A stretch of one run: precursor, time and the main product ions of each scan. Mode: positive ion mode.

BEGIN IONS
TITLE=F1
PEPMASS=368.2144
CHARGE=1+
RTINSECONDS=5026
123.1161 21
132.1382 999
368.2155 62
END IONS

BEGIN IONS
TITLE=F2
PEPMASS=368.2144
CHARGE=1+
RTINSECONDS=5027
132.0797 999
308.2012 29
310.1863 21
350.3847 100
351.3151 36
END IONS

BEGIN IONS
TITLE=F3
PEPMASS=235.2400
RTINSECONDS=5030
118.1325 999
132.1582 52
136.0932 25
138.1142 119
153.1167 29
175.0939 33
177.2241 22
178.1777 155
192.9986 107
217.2412 81
218.2181 30
END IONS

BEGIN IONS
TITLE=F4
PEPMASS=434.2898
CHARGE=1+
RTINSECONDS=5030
98.9842 999
123.0797 83
126.9206 61
141.8714 73
157.1155 58
162.0089 183
178.0269 186
179.0346 139
199.0190 54
208.9524 77
210.9501 138
263.2213 53
306.8029 56
381.7437 81
392.8429 87
END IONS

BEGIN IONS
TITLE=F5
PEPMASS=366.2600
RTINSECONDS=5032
109.1019 260
154.1198 999
166.9901 188
201.0968 203
263.0725 183
268.2996 274
308.0521 214
310.1719 171
326.2933 179
348.2185 364
355.2249 170
END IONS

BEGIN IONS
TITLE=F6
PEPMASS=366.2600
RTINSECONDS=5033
267.2060 84
278.3461 99
281.2680 79
282.1949 85
285.1612 54
289.2812 56
303.2110 60
305.1747 50
306.2385 289
307.3159 82
308.1981 229
309.1198 152
320.3918 94
322.7839 110
324.2907 72
348.2240 999
349.2637 647
350.3738 61
END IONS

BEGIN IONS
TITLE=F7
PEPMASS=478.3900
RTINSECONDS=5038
95.0857 37
107.9668 33
109.1013 37
123.1170 21
167.0509 24
167.9927 60
263.9014 174
281.9115 68
304.9044 197
322.9142 356
360.8383 641
418.8534 85
419.8520 999
437.8625 35
END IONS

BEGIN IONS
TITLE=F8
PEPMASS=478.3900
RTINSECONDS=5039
343.2436 89
357.2350 128
376.3448 88
393.2517 342
394.2761 201
415.3141 145
418.4807 282
419.3673 308
420.3044 151
421.3009 237
432.4135 90
435.3403 113
442.3440 102
443.2559 163
459.7369 245
460.4114 937
461.3153 999
469.3683 103
END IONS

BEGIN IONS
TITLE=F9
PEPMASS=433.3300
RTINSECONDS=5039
95.0857 32
98.9843 999
142.0942 22
149.0230 89
154.1204 83
207.1915 27
208.9527 204
210.9501 266
212.8069 28
212.9482 38
320.9184 33
322.9171 30
END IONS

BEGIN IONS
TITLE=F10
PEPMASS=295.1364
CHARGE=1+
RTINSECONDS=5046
138.1471 86
140.1632 94
141.1773 58
179.0338 63
181.1383 210
183.1947 61
195.0397 116
196.1343 328
225.2057 48
235.0926 159
237.1547 59
238.2172 999
249.1563 48
253.1799 74
259.2138 98
267.1536 48
277.2338 814
278.2804 202
END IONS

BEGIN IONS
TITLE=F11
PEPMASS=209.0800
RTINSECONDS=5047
111.0903 21
112.0609 33
135.0929 32
139.0920 33
148.9840 726
151.0189 102
152.1047 168
166.9747 467
167.9438 20
173.1443 22
181.2054 28
191.0337 999
192.0080 79
END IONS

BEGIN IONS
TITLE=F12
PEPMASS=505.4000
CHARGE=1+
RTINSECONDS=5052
253.0420 37
283.1369 79
355.4350 30
420.3260 86
421.2846 49
443.3916 36
445.3708 132
447.2811 120
455.6652 30
459.4357 39
460.3542 32
463.3171 65
464.2911 36
470.4240 41
487.4588 420
488.2902 301
497.2245 146
505.3928 999
END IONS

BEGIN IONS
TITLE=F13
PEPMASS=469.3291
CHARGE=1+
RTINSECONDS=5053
213.1090 207
329.1555 198
383.1624 79
384.1142 68
385.1985 274
387.1536 85
397.3450 64
409.2684 477
410.3032 140
411.2140 285
425.4710 82
427.4249 122
433.3148 120
450.7047 116
451.3502 999
452.3065 530
453.1552 69
460.9050 193
END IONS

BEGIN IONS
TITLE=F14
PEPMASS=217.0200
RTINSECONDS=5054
113.1446 46
133.0546 31
135.1502 53
143.1817 46
155.0783 203
156.0955 248
157.0549 999
157.9919 398
159.1953 79
161.1015 69
171.1576 30
173.1327 210
175.1043 61
175.9842 300
181.1226 61
189.0453 91
199.0248 788
200.0698 155
END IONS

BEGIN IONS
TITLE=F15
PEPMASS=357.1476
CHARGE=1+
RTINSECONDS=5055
209.1254 52
227.1672 81
245.2305 129
269.0001 51
272.0927 74
283.2265 82
295.2952 60
296.2884 91
297.1878 232
298.2900 62
299.2108 89
311.3285 63
312.2149 53
315.1090 153
321.2600 77
322.2722 57
339.2460 999
340.2818 365
END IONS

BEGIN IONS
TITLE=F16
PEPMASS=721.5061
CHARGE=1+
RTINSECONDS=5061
95.0856 80
106.8814 56
106.9198 48
123.8621 52
174.8009 58
184.0730 999
185.0764 106
194.1676 60
202.0779 69
210.1095 63
220.9348 51
226.9403 47
228.2229 48
312.2260 62
469.1968 81
721.4990 194
END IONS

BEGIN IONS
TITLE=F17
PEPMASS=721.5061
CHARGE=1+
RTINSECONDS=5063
184.0836 220
465.4739 148
575.5494 169
595.4840 403
597.6140 269
623.6948 182
636.1523 249
637.2146 184
658.2921 139
661.0673 239
661.9242 195
663.4535 379
675.6604 194
678.6854 160
685.6556 175
702.8175 353
703.7845 999
704.6976 470
END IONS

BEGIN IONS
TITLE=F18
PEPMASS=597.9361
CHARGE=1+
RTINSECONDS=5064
367.2170 145
382.3210 123
486.5034 111
509.3989 132
512.9005 425
513.5137 161
524.3948 192
537.5697 739
538.4214 543
539.4803 270
540.4391 402
552.4672 132
554.2895 192
562.6929 218
563.6216 111
579.6125 999
580.4777 892
581.5258 850
END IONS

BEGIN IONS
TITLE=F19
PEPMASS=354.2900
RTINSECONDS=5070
103.0434 999
118.0849 453
175.0500 622
294.1703 24
336.3814 131
337.2640 350
END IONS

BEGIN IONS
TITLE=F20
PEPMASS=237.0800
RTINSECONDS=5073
116.9682 361
134.9787 40
195.0361 999
237.0832 131
END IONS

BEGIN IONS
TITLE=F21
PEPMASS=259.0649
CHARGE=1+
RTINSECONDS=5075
162.1359 999
163.1933 93
185.1548 567
189.2047 119
198.2415 360
199.2126 496
200.1389 242
201.0216 106
202.2550 393
203.2206 177
214.2325 97
217.0683 485
229.1187 165
230.1781 75
231.2804 284
240.2245 242
241.2629 583
242.1002 106
END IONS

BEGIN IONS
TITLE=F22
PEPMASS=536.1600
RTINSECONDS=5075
149.0449 383
167.0554 143
221.0842 95
223.0635 94
239.0949 63
281.0512 600
299.0620 999
320.9196 98
341.0179 79
344.9767 118
358.8442 65
359.0285 150
415.0367 543
417.8574 290
434.8594 61
451.8626 69
476.8703 667
503.1073 103
END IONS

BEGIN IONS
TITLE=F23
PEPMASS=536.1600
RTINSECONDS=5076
281.0264 185
417.9386 20
475.7567 32
476.7626 43
503.1564 300
517.5883 46
519.1176 999
END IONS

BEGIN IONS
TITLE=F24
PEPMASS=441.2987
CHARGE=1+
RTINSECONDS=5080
129.1377 102
163.1160 72
185.0582 143
309.1777 75
315.1958 379
335.4001 70
356.2092 117
357.1584 497
367.2834 88
381.2368 420
382.1986 130
383.3234 252
384.1130 96
399.3531 265
405.3708 92
422.6827 104
423.3459 999
424.3961 358
END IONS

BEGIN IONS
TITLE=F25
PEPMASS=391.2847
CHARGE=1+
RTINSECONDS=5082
71.0667 153
113.0644 376
148.9882 999
166.9959 195
261.1060 178
279.0889 998
372.7927 26
373.4211 63
END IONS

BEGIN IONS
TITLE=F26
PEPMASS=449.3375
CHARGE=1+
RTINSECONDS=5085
141.1268 101
179.1521 68
290.1383 143
291.1954 153
343.2914 70
347.1803 101
349.1371 67
364.2574 146
375.0579 77
389.2552 263
391.2673 209
403.3497 124
405.3429 84
407.4385 114
413.5066 67
431.3958 999
432.2509 323
433.2076 99
END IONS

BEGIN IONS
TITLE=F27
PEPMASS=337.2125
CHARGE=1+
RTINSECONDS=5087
155.1269 52
165.1758 50
169.0661 53
179.0648 63
221.2289 59
249.0585 93
265.2298 83
275.2021 51
277.2628 157
279.1923 116
280.2156 61
291.2742 80
293.2611 54
295.1836 76
301.3201 115
319.2791 999
320.3379 94
337.2144 427
END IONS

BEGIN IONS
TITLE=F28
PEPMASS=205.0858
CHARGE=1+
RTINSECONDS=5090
56.0213 41
119.1177 109
121.1252 49
128.1173 23
131.1021 45
145.1430 211
148.1397 105
149.1140 999
152.0273 29
161.0688 117
163.0934 915
164.0160 218
169.8316 58
177.1042 157
186.9757 431
188.2021 129
END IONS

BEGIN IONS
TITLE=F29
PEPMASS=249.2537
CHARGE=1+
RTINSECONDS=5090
118.1227 366
132.1382 999
192.1380 44
END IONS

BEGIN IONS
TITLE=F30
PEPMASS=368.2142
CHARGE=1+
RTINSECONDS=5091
95.0854 20
132.1383 999
END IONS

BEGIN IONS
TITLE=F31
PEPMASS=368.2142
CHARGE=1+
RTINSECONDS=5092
132.1405 999
308.2616 30
310.2762 40
350.2474 113
351.3517 49
END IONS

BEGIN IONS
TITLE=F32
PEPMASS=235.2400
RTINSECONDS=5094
118.1067 999
132.0797 62
136.1494 28
138.1168 134
153.1564 39
175.2251 42
178.1478 162
193.0325 117
217.2529 77
END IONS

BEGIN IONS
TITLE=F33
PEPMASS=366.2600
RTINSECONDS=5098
95.0853 329
125.1420 235
148.9577 295
154.1206 999
187.0111 280
268.3005 512
306.1249 367
348.2150 613
348.3271 323
END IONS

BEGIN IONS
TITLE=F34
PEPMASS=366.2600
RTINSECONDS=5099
132.1430 129
154.0714 241
180.1938 83
225.1592 117
252.2931 93
264.2314 116
279.3114 192
282.3159 92
306.1498 345
308.2709 220
309.1392 90
310.3565 84
321.2688 84
322.2036 74
324.2782 114
338.0603 147
348.3202 999
349.2226 713
END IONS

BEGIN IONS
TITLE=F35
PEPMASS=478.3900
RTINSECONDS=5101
263.9019 32
304.9044 159
322.9149 324
360.8389 269
418.8558 82
419.8526 999
437.8628 40
END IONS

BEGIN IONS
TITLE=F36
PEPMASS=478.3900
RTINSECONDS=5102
335.0668 96
347.2230 107
361.1004 127
393.2081 212
394.1344 143
397.2749 95
416.4796 87
417.3337 86
418.2163 261
419.1357 128
420.2387 326
421.2826 98
433.2567 85
436.8766 77
443.2861 177
459.8171 252
460.4534 999
461.3438 753
END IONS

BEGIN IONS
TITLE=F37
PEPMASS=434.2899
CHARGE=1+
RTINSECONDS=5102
94.9751 49
98.9842 999
109.1016 75
118.8550 48
139.8824 50
149.0221 73
162.0078 107
164.9830 48
178.0260 62
179.0358 74
182.1271 48
193.8195 48
209.9093 49
252.1567 43
255.8554 45
260.9625 84
423.0990 49
END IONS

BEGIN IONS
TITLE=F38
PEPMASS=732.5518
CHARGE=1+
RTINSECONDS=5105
184.0085 999
393.2676 57
394.3470 49
477.4617 59
547.4269 59
587.5055 61
591.6642 148
647.8481 129
669.5713 80
672.5396 160
673.6050 101
674.6265 170
696.4919 66
697.5862 84
713.7828 160
714.6926 539
715.6310 880
716.5881 71
END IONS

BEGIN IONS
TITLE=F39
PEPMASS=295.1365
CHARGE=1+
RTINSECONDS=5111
137.1707 51
139.1155 44
140.1620 89
178.2072 139
180.2079 176
183.2367 130
195.2224 72
207.2476 89
220.2283 142
221.2310 73
235.2984 109
237.1878 138
238.2591 999
239.2507 80
249.2613 112
253.2289 68
277.2624 981
278.2656 565
END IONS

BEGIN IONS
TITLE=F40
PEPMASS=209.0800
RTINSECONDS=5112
148.9868 708
151.0787 35
152.0478 174
163.1654 21
165.1269 36
166.1041 23
166.9807 473
181.1345 28
190.1628 65
191.0608 999
192.1506 46
END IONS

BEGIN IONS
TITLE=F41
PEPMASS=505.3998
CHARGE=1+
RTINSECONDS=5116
281.1474 64
282.1339 57
362.9930 86
385.1624 53
403.3159 56
417.2888 84
418.1996 60
445.2619 232
446.2163 178
447.2834 216
459.4391 53
461.3581 137
463.0659 196
469.4641 107
487.4721 999
488.3761 341
489.1275 81
497.0274 400
END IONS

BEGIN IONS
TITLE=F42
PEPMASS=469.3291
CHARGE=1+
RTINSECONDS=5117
129.0963 81
213.2168 251
275.1073 87
329.2491 290
384.1675 101
385.2334 277
387.1465 80
395.1759 85
409.3231 519
410.2689 99
411.3910 237
412.4967 81
427.4508 221
433.5193 193
451.4249 999
452.3820 550
453.3199 103
461.1025 138
END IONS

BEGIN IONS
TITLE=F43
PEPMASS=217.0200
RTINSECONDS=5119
59.0470 41
99.1286 35
114.0985 37
115.0521 112
116.1222 35
143.0666 79
144.8552 26
155.0925 126
156.0948 42
157.0084 999
158.0044 302
158.9844 82
173.0253 297
175.0292 97
175.9597 249
189.1678 40
199.0530 657
200.0566 161
END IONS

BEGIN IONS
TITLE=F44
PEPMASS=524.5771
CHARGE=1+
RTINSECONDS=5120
379.3936 46
394.3242 46
439.3111 188
442.2999 44
447.8114 44
450.4022 60
452.2824 53
464.4309 183
465.3963 164
466.3285 141
467.3612 62
478.4988 76
481.3814 95
483.3360 71
489.4906 73
506.5024 999
507.5169 987
516.0945 93
END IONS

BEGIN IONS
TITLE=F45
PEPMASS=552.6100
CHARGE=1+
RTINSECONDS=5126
296.3591 447
313.2501 113
492.3615 108
496.4244 150
534.6492 999
535.6514 653
END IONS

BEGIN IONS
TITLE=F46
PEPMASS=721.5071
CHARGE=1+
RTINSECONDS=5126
93.9812 48
95.0855 107
98.9237 41
104.1281 48
167.0347 54
171.7979 64
184.0729 999
185.0776 72
211.0951 61
213.2588 53
223.7664 47
249.7197 54
280.7737 55
325.1641 54
482.7827 66
565.9723 65
587.5171 58
END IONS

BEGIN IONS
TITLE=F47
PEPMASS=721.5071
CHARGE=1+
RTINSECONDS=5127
184.0976 166
575.7626 161
595.4548 503
597.6495 168
602.6609 153
605.5479 203
635.7095 154
636.4258 354
637.3103 185
661.5107 656
663.6029 384
675.8059 170
676.9197 301
685.5380 325
702.9335 173
703.7225 999
704.7421 673
705.5715 410
END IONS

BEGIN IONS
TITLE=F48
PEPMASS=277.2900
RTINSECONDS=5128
132.0408 328
146.0863 999
151.0258 25
193.0495 22
203.1007 31
205.0760 24
217.0907 47
217.9413 21
219.1261 29
220.1924 78
221.1831 21
235.1324 28
249.1510 23
259.1622 147
260.0450 51
END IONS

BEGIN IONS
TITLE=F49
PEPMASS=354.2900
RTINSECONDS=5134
103.0490 999
118.1219 452
175.0552 555
294.2195 23
336.3012 129
337.2249 334
END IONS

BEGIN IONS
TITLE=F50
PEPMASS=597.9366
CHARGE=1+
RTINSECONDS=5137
341.1701 79
353.2968 79
395.3561 96
405.4391 82
493.5574 102
508.4144 83
509.4711 114
513.2982 469
523.3546 162
537.9940 491
539.2482 319
540.5043 307
553.5706 88
562.4557 166
568.5291 156
579.6226 517
580.5029 999
581.5777 761
END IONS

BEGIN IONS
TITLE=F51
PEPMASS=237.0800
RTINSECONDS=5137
116.9682 356
134.9787 39
195.0361 999
237.0831 129
END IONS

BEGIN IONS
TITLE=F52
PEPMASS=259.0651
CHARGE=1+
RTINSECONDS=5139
98.1081 109
156.9467 116
162.1055 999
171.1235 125
185.1350 537
200.1621 251
201.1903 125
202.1302 170
203.1183 352
215.0099 95
216.1177 100
217.0822 376
227.2337 138
229.1323 396
231.1591 175
240.2362 428
241.2017 985
242.1538 329
END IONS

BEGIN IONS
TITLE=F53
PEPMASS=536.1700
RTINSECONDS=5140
149.0449 460
167.0554 149
221.0842 109
223.0635 119
281.0512 643
299.0618 999
320.9195 101
322.9149 68
341.0176 76
344.9767 130
358.8431 73
359.0286 151
415.0367 580
417.8570 356
434.8596 60
451.8622 96
476.8700 804
503.1075 91
END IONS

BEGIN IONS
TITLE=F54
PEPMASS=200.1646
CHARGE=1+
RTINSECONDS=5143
125.1468 30
139.1106 72
140.1336 304
142.1629 24
158.1343 999
158.9112 68
182.1796 125
END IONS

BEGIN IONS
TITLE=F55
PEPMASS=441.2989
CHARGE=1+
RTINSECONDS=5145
185.1536 255
213.2385 88
239.2733 85
283.3084 77
315.2141 175
327.3057 70
353.2625 84
355.9960 84
357.1963 524
359.4387 81
367.3802 69
381.3615 428
382.4308 119
383.2300 283
399.3831 172
405.3167 151
423.3471 999
424.2767 348
END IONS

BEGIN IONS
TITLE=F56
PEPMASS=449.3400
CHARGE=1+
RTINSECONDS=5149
95.0853 656
97.1016 681
106.8829 463
109.1016 735
123.1172 999
135.1157 402
149.0238 390
164.8136 371
179.0262 603
200.8212 429
208.1801 348
292.9530 368
391.2256 657
END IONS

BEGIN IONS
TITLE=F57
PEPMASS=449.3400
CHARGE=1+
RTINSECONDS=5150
141.1136 96
289.2913 59
290.1313 177
291.1477 215
309.1393 72
364.2310 81
365.0873 103
377.3996 64
389.3470 195
390.4533 82
391.2086 123
403.4106 90
407.4720 96
408.3328 65
413.4802 91
431.3687 999
432.2258 205
433.2157 84
END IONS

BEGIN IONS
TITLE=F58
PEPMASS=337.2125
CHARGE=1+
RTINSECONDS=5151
179.0829 90
195.1937 55
223.0179 59
249.1726 61
263.2677 81
265.2206 121
275.2519 71
277.1499 253
279.2033 171
280.1821 76
291.2888 85
293.2653 62
295.2685 66
301.2206 78
309.1375 55
319.2179 999
320.1483 269
337.2174 522
END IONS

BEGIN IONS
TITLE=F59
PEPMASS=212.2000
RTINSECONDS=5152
58.0725 162
97.1093 80
108.1376 98
113.0845 173
114.1334 239
126.1503 470
138.1324 130
139.1172 441
140.1634 627
141.1362 81
152.1205 746
153.0946 789
154.1642 991
155.1084 999
170.1085 262
180.1765 82
194.1492 947
195.1553 373
END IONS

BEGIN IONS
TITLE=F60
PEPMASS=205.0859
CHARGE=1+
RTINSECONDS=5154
104.1069 288
111.1277 21
123.1313 51
132.1622 44
134.1790 21
135.9266 34
144.1546 59
146.1100 100
148.1283 128
149.0082 999
161.1928 118
163.0434 967
163.9798 410
171.2036 23
175.1234 77
177.1046 119
187.1656 398
188.1586 407
END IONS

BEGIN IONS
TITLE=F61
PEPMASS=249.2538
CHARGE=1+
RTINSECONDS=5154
118.1227 366
132.1382 999
192.1379 42
232.1692 20
END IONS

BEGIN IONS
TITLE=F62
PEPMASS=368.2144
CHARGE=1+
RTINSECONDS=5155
95.0854 21
132.1381 999
368.2154 70
END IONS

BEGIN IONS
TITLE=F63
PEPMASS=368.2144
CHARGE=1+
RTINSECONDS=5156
132.0728 999
308.1640 48
310.2830 32
333.2890 21
350.3178 138
351.2764 55
END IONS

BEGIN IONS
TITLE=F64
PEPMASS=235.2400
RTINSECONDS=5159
118.1247 999
132.1079 62
138.1100 107
175.1831 36
178.1455 169
193.0388 107
217.1604 85
END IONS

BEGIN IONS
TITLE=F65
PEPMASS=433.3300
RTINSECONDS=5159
97.1012 23
98.9842 999
109.1012 29
123.1168 29
149.0236 69
154.1202 73
189.9111 22
208.9523 197
210.9499 266
212.9457 45
238.9999 51
288.2075 28
320.9210 39
322.9207 30
361.9276 30
375.8531 28
END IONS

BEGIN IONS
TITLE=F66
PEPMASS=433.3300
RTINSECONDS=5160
85.1162 152
127.0586 249
141.0874 205
210.9549 91
275.1727 425
289.1409 395
293.2125 176
319.0960 216
320.9347 645
321.9783 97
322.9943 531
345.1790 135
348.2550 113
373.3381 335
375.2444 174
391.2552 100
415.3614 999
416.3105 787
END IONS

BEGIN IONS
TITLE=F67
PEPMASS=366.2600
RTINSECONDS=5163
90.0082 169
95.0857 279
106.8795 213
115.9356 179
124.8767 201
133.9773 206
135.1200 200
154.1198 999
165.8654 184
183.1935 193
255.9255 181
266.9901 231
272.9140 206
348.2120 389
349.3446 329
350.1419 177
364.2184 191
END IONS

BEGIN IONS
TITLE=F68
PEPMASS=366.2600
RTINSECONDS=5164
154.1233 80
212.2141 72
240.2570 55
262.1616 47
264.2099 74
279.2548 60
281.0017 52
282.1245 53
306.2667 214
307.1216 89
308.2189 81
309.1553 107
322.3628 51
323.2783 72
324.2336 134
330.2877 76
348.3050 999
349.2988 415
END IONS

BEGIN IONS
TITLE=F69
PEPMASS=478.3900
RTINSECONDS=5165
263.9007 48
304.9036 168
322.9149 267
360.8386 317
418.8553 80
419.8522 999
437.8629 44
END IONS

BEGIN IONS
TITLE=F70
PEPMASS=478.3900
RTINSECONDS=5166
360.9952 93
390.3160 74
393.1811 241
417.4467 95
418.3342 239
419.1462 147
420.0969 289
421.1570 90
434.2997 83
435.1916 119
436.3839 89
442.3820 81
443.3912 151
450.2066 82
459.6946 197
460.4069 999
461.4422 521
469.5472 92
END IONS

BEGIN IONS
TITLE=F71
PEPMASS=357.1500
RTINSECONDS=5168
103.1139 70
197.1390 65
245.1686 107
254.2437 92
269.1727 99
272.0503 63
275.2483 59
283.2124 135
296.9714 304
299.2899 73
311.3494 85
314.2657 82
321.3609 152
322.2157 89
323.3790 66
339.2014 999
340.2196 421
341.1509 71
END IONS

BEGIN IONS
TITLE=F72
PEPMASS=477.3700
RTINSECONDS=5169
358.9955 102
371.3221 83
375.3322 76
379.4366 75
389.2879 99
392.1662 148
393.2732 154
403.3827 79
417.3799 239
418.3596 74
419.3056 277
432.4399 77
436.2626 80
441.4095 106
442.2804 69
459.3432 999
460.2825 819
468.8490 105
END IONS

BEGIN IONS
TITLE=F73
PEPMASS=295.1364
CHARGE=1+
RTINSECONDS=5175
138.1006 66
140.1670 187
178.2306 93
180.2056 138
181.1786 178
182.2085 64
183.1954 90
195.1889 85
196.1872 382
220.2446 63
235.2871 104
237.2061 93
238.2878 999
249.2979 60
259.2926 137
263.2862 64
277.2794 883
278.2334 413
END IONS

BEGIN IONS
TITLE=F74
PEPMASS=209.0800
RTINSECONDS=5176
113.1093 34
135.1435 51
138.1683 36
139.0724 45
149.0923 910
151.1488 37
152.1595 160
153.1216 67
163.1444 47
166.9633 575
181.8055 35
191.0870 999
192.1050 93
END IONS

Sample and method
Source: Homo sapiens
Instrument: LTQ Orbitrap Velos
Sample: time: 36 h; method: lipidomics, positive mode, LTQ Orbitrap Velos, HSS T3 column; material: primary human airway epithelial cells; extract: MPLEx chloroform/methanol, organic phase; treatment: mock infection
Study: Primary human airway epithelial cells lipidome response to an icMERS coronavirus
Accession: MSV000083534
